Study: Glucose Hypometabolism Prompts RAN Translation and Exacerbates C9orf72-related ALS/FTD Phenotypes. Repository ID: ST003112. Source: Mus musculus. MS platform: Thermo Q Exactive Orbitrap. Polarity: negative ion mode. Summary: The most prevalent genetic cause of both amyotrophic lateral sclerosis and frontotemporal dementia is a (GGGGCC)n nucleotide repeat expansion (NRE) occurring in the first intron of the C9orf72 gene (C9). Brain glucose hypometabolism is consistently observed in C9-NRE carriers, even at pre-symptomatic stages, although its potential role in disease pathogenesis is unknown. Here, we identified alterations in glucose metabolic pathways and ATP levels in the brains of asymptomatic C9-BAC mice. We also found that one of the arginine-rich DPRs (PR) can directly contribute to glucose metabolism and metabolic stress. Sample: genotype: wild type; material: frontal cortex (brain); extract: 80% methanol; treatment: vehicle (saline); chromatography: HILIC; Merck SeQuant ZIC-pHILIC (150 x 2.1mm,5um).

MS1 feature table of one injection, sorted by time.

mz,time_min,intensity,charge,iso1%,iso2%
424.179,9.52,2.4e4,-,-,-
95.014,9.52,2.4e4,-,-,-
163.061,9.52,2.2e4,-,-,-
369.151,9.52,1.9e4,-,-,-
130.057,9.54,2.8e5,-,-,-
311.129,9.54,2.0e5,-,-,-
304.027,9.54,1.4e5,-,-,-
88.044,9.54,1.0e5,-,-,-
130.055,9.54,8.1e4,-,-,-
780.372,9.54,6.5e4,-,-,-
213.068,9.54,5.1e4,-,-,-
911.442,9.54,4.3e4,-,-,-
119.039,9.54,3.9e4,-,-,-
304.068,9.54,3.5e4,-,-,-
128.040,9.54,2.5e4,-,-,-
256.236,9.54,2.3e4,-,-,-
88.030,9.54,2.3e4,-,-,-
391.020,9.54,2.2e4,-,-,-
165.055,9.54,2.0e4,-,-,-
649.303,9.56,1.7e5,1,29,-
122.025,9.56,1.5e5,-,-,-
152.044,9.56,1.3e5,-,-,-
88.043,9.56,1.2e5,-,-,-
518.234,9.56,9.1e4,-,-,-
370.146,9.56,9.1e4,-,-,-
171.020,9.56,4.2e4,-,-,-
171.077,9.56,3.9e4,-,-,-
238.108,9.56,2.3e4,-,-,-
175.061,9.56,2.1e4,-,-,-
88.062,9.58,1.3e5,-,-,-
226.050,9.58,1.1e5,-,-,-
342.054,9.58,9.4e4,-,-,-
341.150,9.58,7.3e4,-,-,-
152.035,9.58,4.9e4,-,-,-
179.035,9.58,4.8e4,-,-,-
150.002,9.58,4.0e4,-,-,-
129.859,9.58,3.9e4,-,-,-
245.043,9.58,3.8e4,-,-,-
807.391,9.58,3.5e4,-,-,-
122.033,9.58,2.5e4,-,-,-
523.270,9.60,2.7e5,1,17,-
166.039,9.60,2.3e5,-,-,-
297.108,9.60,1.0e5,-,-,-
168.036,9.60,8.0e4,-,-,-
97.028,9.60,7.9e4,-,-,-
262.128,9.60,6.8e4,-,-,-
152.071,9.60,2.6e4,-,-,-
430.147,9.60,2.1e4,-,-,-
205.071,9.60,2.0e4,-,-,-
785.408,9.62,2.7e5,1,31,-
89.037,9.62,9.2e4,-,-,-
299.087,9.62,9.0e4,-,-,-
916.478,9.62,8.0e4,1,44,-
288.051,9.62,6.9e4,-,-,-
322.089,9.62,6.4e4,-,-,-
321.105,9.62,5.9e4,-,-,-
228.064,9.62,4.0e4,-,-,-
272.074,9.62,3.2e4,-,-,-
299.105,9.62,2.9e4,-,-,-
127.897,9.62,2.9e4,-,-,-
273.120,9.62,2.8e4,-,-,-
265.019,9.62,2.7e4,-,-,-
313.004,9.62,2.5e4,-,-,-
163.003,9.62,2.4e4,-,-,-
224.034,9.62,2.3e4,-,-,-
163.051,9.62,2.2e4,-,-,-
366.108,9.64,2.5e5,-,-,-
293.069,9.64,1.7e5,-,-,-
211.083,9.64,1.6e5,-,-,-
285.082,9.64,1.4e5,-,-,-
293.997,9.64,1.0e5,-,-,-
143.046,9.64,6.8e4,-,-,-
228.039,9.64,6.3e4,-,-,-
279.035,9.64,6.2e4,-,-,-
304.980,9.64,6.1e4,-,-,-
118.918,9.64,5.8e4,-,-,-
202.083,9.64,4.9e4,-,-,-
190.072,9.64,4.6e4,-,-,-
220.094,9.64,3.4e4,-,-,-
208.993,9.64,3.3e4,-,-,-
150.056,9.64,3.1e4,-,-,-
112.047,9.64,2.8e4,-,-,-
99.045,9.64,2.8e4,-,-,-
690.316,9.64,2.7e4,-,-,-
88.043,9.66,1.6e5,-,-,-
211.039,9.66,1.1e5,-,-,-
130.070,9.66,9.8e4,-,-,-
297.046,9.66,7.9e4,-,-,-
433.193,9.66,5.5e4,-,-,-
250.145,9.66,3.7e4,-,-,-
128.039,9.66,3.1e4,-,-,-
205.052,9.66,2.5e4,-,-,-
182.046,9.66,2.4e4,-,-,-
286.970,9.66,2.4e4,-,-,-
172.061,9.66,2.2e4,-,-,-
676.321,9.68,8.0e4,-,-,-
307.114,9.68,6.5e4,-,-,-
215.115,9.68,4.8e4,-,-,-
113.048,9.68,4.4e4,-,-,-
359.150,9.68,4.1e4,-,-,-
